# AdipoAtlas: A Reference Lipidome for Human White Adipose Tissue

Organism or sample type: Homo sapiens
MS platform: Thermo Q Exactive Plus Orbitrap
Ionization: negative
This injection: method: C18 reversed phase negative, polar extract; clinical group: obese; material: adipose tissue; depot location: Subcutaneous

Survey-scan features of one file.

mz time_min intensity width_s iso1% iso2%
206.973 4.84 8.9e5 56 - -
288.937 4.87 9.8e4 10 - -
289.181 4.91 3.9e4 10 - -
423.140 4.91 3.8e4 15 - -
433.169 4.92 5.5e4 13 - -
443.198 4.93 5.1e4 12 - -
158.975 4.98 9.5e5 27 - -
256.955 4.98 1.8e5 250 - -
249.150 4.98 1.4e5 10 18 -
288.937 5.00 1.0e5 6 - -
414.244 5.00 6.7e4 12 - -
172.958 5.00 5.1e4 8 - -
423.331 5.00 4.1e4 10 - -
136.872 5.01 5.3e4 311 - -
288.937 5.03 1.0e5 5 - -
588.331 5.05 3.5e5 12 34 5
422.328 5.05 1.5e5 11 - -
257.212 5.05 4.4e4 13 - -
656.318 5.06 4.3e4 12 35 -
345.228 5.07 4.4e4 11 - -
389.255 5.07 5.1e4 9 - -
257.176 5.10 6.9e4 11 - -
385.141 5.12 1.0e5 8 - -
500.278 5.13 1.4e5 11 26 -
288.937 5.16 9.8e4 6 - -
178.978 5.19 1.2e6 5 - -
564.331 5.22 5.1e5 14 26 -
526.315 5.22 7.5e4 16 30 -
632.318 5.22 6.3e4 15 - -
295.228 5.25 8.5e4 15 32 -
265.164 5.26 6.8e4 28 - -
127.870 5.26 4.9e4 91 - -
347.172 5.26 8.0e4 10 - -
178.978 5.29 1.2e6 11 - -
475.175 5.29 5.5e4 14 - -
339.200 5.32 1.0e6 17 22 5
264.160 5.32 4.1e5 31 - -
407.187 5.32 1.3e5 19 24 -
288.937 5.33 1.0e5 11 - -
309.186 5.35 4.1e4 11 - -
